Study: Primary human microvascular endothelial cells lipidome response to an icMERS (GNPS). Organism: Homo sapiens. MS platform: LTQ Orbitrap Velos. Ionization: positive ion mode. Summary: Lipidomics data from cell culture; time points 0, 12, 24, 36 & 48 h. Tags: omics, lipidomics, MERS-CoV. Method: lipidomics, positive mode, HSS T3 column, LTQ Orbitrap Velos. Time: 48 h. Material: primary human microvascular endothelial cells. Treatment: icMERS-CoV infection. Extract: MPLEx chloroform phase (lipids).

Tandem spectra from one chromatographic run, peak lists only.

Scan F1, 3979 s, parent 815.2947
"mass/charge","Intensity"
"184.044","100"
"587.672","4"
"630.652","15"
"673.834","8"
"674.772","80"
"741.799","4"
"759.684","7"
"796.973","21"
"797.747","56"

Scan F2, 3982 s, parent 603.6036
"mass/charge","Intensity"
"95.085","35"
"97.100","26"
"107.085","7"
"109.101","53"
"111.116","24"
"113.059","12"
"121.101","13"
"123.080","6"
"123.116","45"
"125.132","10"
"135.116","10"
"137.095","9"
"137.132","39"
"141.090","8"
"149.132","11"
"151.111","5"
"155.106","12"
"163.147","9"
"165.127","8"
"165.163","16"
"177.163","5"
"179.142","7"
"179.179","13"
"183.137","17"
"193.158","5"
"193.194","6"
"197.153","5"
"207.173","7"
"207.210","5"
"221.190","7"
"225.184","6"
"265.251","5"
"267.231","5"
"567.587","5"
"585.596","13"
"603.596","100"

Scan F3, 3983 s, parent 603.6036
"mass/charge","Intensity"
"295.277","4"
"309.299","5"
"323.360","6"
"337.336","5"
"351.400","6"
"365.378","8"
"379.363","8"
"393.416","8"
"407.385","8"
"421.438","10"
"435.463","10"
"449.453","9"
"463.445","11"
"477.470","10"
"487.593","5"
"491.495","7"
"501.551","4"
"505.522","9"
"519.554","11"
"533.541","6"
"547.527","7"
"567.582","12"
"585.631","100"

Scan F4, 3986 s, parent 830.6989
"mass/charge","Intensity"
"184.050","100"
"689.733","74"
"812.879","9"

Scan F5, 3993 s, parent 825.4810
"mass/charge","Intensity"
"184.072","57"
"185.076","5"
"587.289","8"
"643.352","7"
"657.367","13"
"713.428","100"
"769.491","67"

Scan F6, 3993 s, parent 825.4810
"mass/charge","Intensity"
"451.479","63"
"699.473","4"
"713.613","5"
"769.564","61"
"807.189","8"
"808.441","100"

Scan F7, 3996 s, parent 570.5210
"mass/charge","Intensity"
"246.202","100"
"247.183","11"
"297.357","6"
"332.349","5"
"484.538","30"
"498.545","16"
"512.607","11"
"526.623","16"
"540.608","36"
"541.689","10"
"552.660","5"
"553.535","6"

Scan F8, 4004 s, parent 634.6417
"mass/charge","Intensity"
"252.267","9"
"253.271","11"
"264.267","70"
"265.271","100"
"266.273","33"
"282.278","11"
"283.281","17"
"284.284","6"
"368.387","4"
"592.636","5"

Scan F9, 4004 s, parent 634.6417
"mass/charge","Intensity"
"264.292","20"
"265.290","30"
"266.286","14"
"604.686","12"
"616.661","100"
"617.486","7"

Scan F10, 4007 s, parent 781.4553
"mass/charge","Intensity"
"340.021","16"
"389.441","39"
"407.442","100"
"764.394","30"

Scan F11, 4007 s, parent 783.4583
"mass/charge","Intensity"
"339.997","18"
"341.064","8"
"342.058","14"
"389.392","41"
"390.476","25"
"391.428","31"
"407.408","100"
"408.438","63"
"409.430","71"
"765.021","8"
"765.832","28"
"766.507","43"

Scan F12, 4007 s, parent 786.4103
"mass/charge","Intensity"
"184.072","100"
"313.272","9"
"395.350","10"
"786.410","54"

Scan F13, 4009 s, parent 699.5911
"mass/charge","Intensity"
"269.261","5"
"357.288","48"
"375.278","15"
"429.320","100"
"681.654","47"

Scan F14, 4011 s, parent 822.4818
"mass/charge","Intensity"
"165.085","4"
"184.073","100"
"605.529","6"
"656.331","6"
"697.673","4"
"708.237","4"

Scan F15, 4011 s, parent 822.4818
"mass/charge","Intensity"
"184.037","71"
"385.389","12"
"395.478","8"
"419.325","10"
"467.380","19"
"495.411","51"
"521.434","29"
"523.554","29"
"525.590","8"
"549.571","44"
"565.598","7"
"584.495","7"
"605.628","54"
"614.639","9"
"633.610","26"
"681.653","19"
"690.958","7"
"735.659","18"
"736.960","7"
"737.808","13"
"745.860","7"
"748.877","9"
"752.753","11"
"762.793","9"
"763.643","9"
"764.745","18"
"766.887","10"
"776.830","9"
"779.775","17"
"786.964","12"
"787.773","20"
"788.932","7"
"790.820","21"
"803.966","39"
"804.908","100"
"805.723","29"

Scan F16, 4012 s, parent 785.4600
"mass/charge","Intensity"
"184.059","5"
"340.156","4"
"342.066","13"
"343.038","6"
"344.075","4"
"390.414","18"
"407.358","28"
"408.462","50"
"409.492","100"
"643.629","7"
"669.772","4"
"683.885","5"
"725.814","7"
"727.055","5"
"727.895","6"
"749.872","5"
"766.874","20"
"767.880","60"
"768.515","62"

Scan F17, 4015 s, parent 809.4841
"mass/charge","Intensity"
"184.096","19"
"363.197","9"
"418.363","6"
"419.217","18"
"453.467","5"
"475.316","19"
"504.651","5"
"507.621","5"
"508.485","5"
"515.362","8"
"525.333","5"
"537.570","8"
"543.372","6"
"557.469","6"
"571.405","6"
"599.470","7"
"641.590","7"
"667.820","15"
"668.806","20"
"669.810","5"
"683.743","5"
"697.687","14"
"711.768","5"
"722.240","7"
"749.693","5"
"751.095","13"
"751.933","10"
"752.739","23"
"753.651","96"
"764.983","9"
"765.811","5"
"773.695","13"
"774.811","14"
"790.973","43"
"791.844","100"
"792.605","43"

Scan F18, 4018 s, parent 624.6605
"mass/charge","Intensity"
"267.292","21"
"268.289","18"
"300.331","55"
"301.322","5"
"323.362","19"
"324.368","24"
"325.384","4"
"356.434","100"
"357.423","8"
"605.722","8"
"606.735","19"
"607.789","5"

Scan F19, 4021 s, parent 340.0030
"mass/charge","Intensity"
"104.126","8"
"121.076","5"
"131.105","8"
"169.107","4"
"219.130","17"
"254.204","4"
"262.972","22"
"276.072","100"
"282.202","6"
"284.334","11"
"323.382","11"
"325.062","4"

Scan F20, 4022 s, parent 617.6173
"mass/charge","Intensity"
"197.236","4"
"207.180","5"
"211.199","5"
"225.162","7"
"239.199","8"
"249.287","4"
"253.216","7"
"267.187","9"
"281.192","11"
"295.300","10"
"309.230","12"
"323.270","12"
"337.406","8"
"351.320","13"
"365.336","13"
"379.436","10"
"393.308","11"
"407.354","15"
"421.317","9"
"435.420","12"
"449.410","11"
"463.508","9"
"477.375","11"
"491.420","10"
"505.546","7"
"519.552","9"
"533.502","9"
"543.511","5"
"547.522","8"
"559.636","5"
"561.551","9"
"571.695","8"
"581.602","9"
"598.771","6"
"599.598","100"
"600.439","5"

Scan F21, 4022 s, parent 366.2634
"mass/charge","Intensity"
"187.157","72"
"197.058","100"
"349.781","67"
"353.386","84"
"358.011","63"

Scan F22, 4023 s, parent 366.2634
"mass/charge","Intensity"
"98.114","8"
"109.085","7"
"135.136","5"
"137.051","7"
"154.830","9"
"167.158","5"
"179.909","4"
"195.179","6"
"219.263","6"
"226.219","8"
"229.000","4"
"234.169","5"
"237.201","9"
"274.259","4"
"279.079","17"
"282.282","8"
"293.235","10"
"295.355","5"
"296.313","5"
"297.063","5"
"303.243","4"
"306.310","14"
"309.112","23"
"310.373","6"
"311.261","15"
"320.362","7"
"321.735","15"
"322.338","16"
"323.359","6"
"324.344","7"
"325.337","6"
"330.258","7"
"339.301","19"
"340.116","6"
"348.332","100"
"349.378","41"

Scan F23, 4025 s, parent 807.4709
"mass/charge","Intensity"
"95.085","4"
"97.100","5"
"109.100","5"
"111.116","5"
"121.100","4"
"184.073","100"
"185.076","27"
"186.077","13"
"340.003","91"
"371.045","32"
"372.049","14"
"373.042","9"
"415.428","9"
"433.439","23"

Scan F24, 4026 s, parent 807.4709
"mass/charge","Intensity"
"184.029","9"
"340.004","17"
"371.096","14"
"372.025","5"
"373.103","4"
"433.522","15"
"552.057","4"
"580.364","5"
"594.364","6"
"608.262","5"
"622.272","7"
"636.374","8"
"650.304","6"
"664.379","6"
"678.401","6"
"692.452","4"
"751.661","7"
"788.885","11"
"790.443","100"

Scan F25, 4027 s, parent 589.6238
"mass/charge","Intensity"
"151.094","10"
"193.248","8"
"268.289","8"
"269.296","8"
"531.659","6"
"551.646","12"
"553.655","8"
"570.876","5"
"571.619","100"
"572.677","22"

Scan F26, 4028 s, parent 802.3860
"mass/charge","Intensity"
"184.070","65"
"463.546","4"
"489.388","5"
"517.413","15"
"518.519","8"
"534.638","7"
"535.554","4"
"546.647","5"
"560.776","4"
"574.566","4"
"617.751","10"
"629.125","5"
"629.798","4"
"647.748","5"
"661.754","53"
"685.929","6"
"713.832","6"
"727.857","6"
"728.833","8"
"741.246","4"
"741.940","26"
"742.828","17"
"743.844","10"
"744.851","7"
"745.789","6"
"755.753","6"
"757.831","6"
"758.960","5"
"759.710","4"
"765.850","12"
"766.915","9"
"767.888","6"
"769.925","7"
"783.897","100"
"784.854","88"
"785.765","8"

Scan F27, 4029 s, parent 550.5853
"mass/charge","Intensity"
"284.294","46"
"294.314","2"
"296.330","2"
"298.309","2"
"300.325","3"
"312.324","2"
"550.588","100"

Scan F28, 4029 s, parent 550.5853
"mass/charge","Intensity"
"284.322","100"
"300.335","9"
"312.346","5"
"532.601","10"

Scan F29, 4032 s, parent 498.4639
"mass/charge","Intensity"
"497.937","14"
"498.569","100"

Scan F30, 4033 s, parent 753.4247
"mass/charge","Intensity"
"340.068","20"
"361.365","40"
"379.357","100"
"695.793","5"
"696.636","26"
"697.625","18"
"734.844","21"
"735.897","54"
"736.555","32"

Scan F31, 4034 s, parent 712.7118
"mass/charge","Intensity"
"191.188","4"
"411.385","6"
"412.366","14"
"413.408","9"
"439.520","4"
"466.459","4"
"467.519","7"
"476.523","4"
"523.495","6"
"550.583","6"
"551.597","6"
"586.617","7"
"600.606","9"
"611.789","13"
"629.751","9"
"654.788","7"
"655.826","10"
"656.624","100"
"657.622","11"
"659.716","4"
"676.904","6"
"677.792","6"
"685.866","6"
"693.782","5"
"694.754","47"
"695.701","22"

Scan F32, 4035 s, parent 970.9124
"mass/charge","Intensity"
"353.012","5"
"439.400","4"
"465.531","7"
"467.390","5"
"468.431","4"
"483.370","3"
"493.456","4"
"575.633","5"
"576.799","4"
"602.358","3"
"613.722","6"
"632.671","3"
"657.663","3"
"658.750","6"
"663.520","4"
"687.682","3"
"812.652","4"
"825.030","3"
"841.122","4"
"852.873","3"
"870.567","3"
"882.951","5"
"908.038","3"
"909.040","3"
"910.900","14"
"911.731","5"
"912.893","8"
"913.934","3"
"933.753","4"
"935.004","6"
"935.919","7"
"936.936","4"
"938.964","7"
"952.998","61"
"953.831","8"
"970.899","100"

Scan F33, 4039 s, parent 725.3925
"mass/charge","Intensity"
"333.365","31"
"339.993","30"
"351.362","100"
"524.635","12"
"613.602","8"
"627.639","6"
"667.963","6"
"669.545","52"
"697.741","4"
"706.787","20"
"707.900","74"
"708.567","48"

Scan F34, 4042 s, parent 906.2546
"mass/charge","Intensity"
"147.065","12"
"149.044","41"
"167.055","4"
"184.073","50"
"207.032","12"
"221.083","73"
"225.042","33"
"239.094","22"
"266.998","14"
"281.050","50"
"285.009","27"
"299.061","33"
"326.964","7"
"341.016","84"
"344.975","6"
"355.069","100"
"359.027","58"
"400.983","20"
"415.035","21"
"418.994","4"
"429.087","37"
"475.003","5"

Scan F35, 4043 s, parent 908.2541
"mass/charge","Intensity"
"147.065","18"
"149.044","54"
"184.072","100"
"185.076","10"
"207.031","11"
"221.083","81"
"222.084","16"
"223.080","14"
"225.042","42"
"239.094","20"
"266.998","15"
"281.050","51"
"282.050","17"
"283.047","16"
"285.008","26"
"286.009","8"
"287.005","8"
"299.060","37"
"300.061","14"
"301.058","11"
"341.016","72"
"342.017","30"
"343.014","35"
"355.069","88"
"356.069","40"
"357.066","48"
"359.027","49"
"360.027","20"
"361.024","27"
"400.982","12"
"402.983","8"
"415.036","13"
"417.034","11"
"429.086","20"
"430.086","13"
"431.085","16"

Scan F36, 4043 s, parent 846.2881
"mass/charge","Intensity"
"147.065","14"
"149.044","40"
"167.055","5"
"184.073","31"
"207.032","22"
"209.011","4"
"221.083","100"
"225.042","55"
"239.094","30"
"281.050","37"
"295.102","24"
"299.061","27"
"355.069","11"
"369.120","8"

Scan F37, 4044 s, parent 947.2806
"mass/charge","Intensity"
"549.469","10"
"599.536","40"
"600.591","16"
"603.615","8"
"613.433","74"
"614.484","18"
"649.471","34"
"650.516","11"
"665.477","11"
"769.698","9"
"779.746","9"
"793.755","9"
"794.863","9"
"826.807","9"
"829.662","19"
"830.699","9"
"856.976","11"
"858.868","9"
"859.956","18"
"871.830","11"
"873.811","11"
"875.760","42"
"884.852","12"
"886.790","23"
"887.883","18"
"888.977","12"
"893.710","51"
"894.851","12"
"895.842","12"
"901.084","11"
"910.792","19"
"911.891","45"
"912.903","13"
"914.908","10"
"928.873","97"
"929.840","100"

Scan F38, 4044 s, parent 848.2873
"mass/charge","Intensity"
"147.065","19"
"149.044","62"
"150.043","7"
"151.041","6"
"167.055","7"
"184.073","21"
"207.031","26"
"208.032","6"
"209.012","5"
"209.027","6"
"221.083","100"
"222.084","23"
"223.080","20"
"225.042","75"
"226.042","19"
"227.038","15"
"239.094","31"
"240.095","7"
"241.090","7"
"281.050","33"
"282.050","12"
"283.047","12"
"295.102","6"
"299.061","24"
"300.061","10"
"301.058","9"

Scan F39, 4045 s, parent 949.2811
"mass/charge","Intensity"
"361.402","10"
"494.597","11"
"579.745","29"
"599.743","14"
"600.650","19"
"629.607","18"
"649.762","18"
"650.768","11"
"651.664","32"
"652.532","15"
"666.669","16"
"680.665","11"
"759.622","11"
"761.150","10"
"763.581","17"
"772.788","19"
"777.334","11"
"779.644","10"
"806.104","10"
"861.755","17"
"864.156","14"
"875.721","15"
"877.753","13"
"885.845","17"
"887.976","11"
"889.777","29"
"893.894","12"
"895.816","33"
"899.352","14"
"913.065","23"
"913.895","26"
"916.528","12"
"917.705","10"
"930.932","61"
"932.000","100"
"933.015","17"

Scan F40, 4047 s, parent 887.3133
"mass/charge","Intensity"
"551.826","6"
"573.731","7"
"576.702","6"
"602.704","6"
"603.666","7"
"604.675","11"
"616.762","6"
"618.805","6"
"630.712","12"
"631.656","7"
"715.820","12"
"728.896","7"
"729.772","6"
"743.818","11"
"757.811","6"
"758.931","5"
"770.937","6"
"771.875","7"
"785.901","14"
"798.921","7"
"799.831","8"
"814.040","7"
"824.962","5"
"826.216","6"
"827.089","42"
"828.018","30"
"828.908","17"
"829.983","15"
"843.803","12"
"851.003","18"
"851.923","9"
"852.960","6"
"855.917","6"
"869.000","91"
"869.920","100"
"870.835","21"
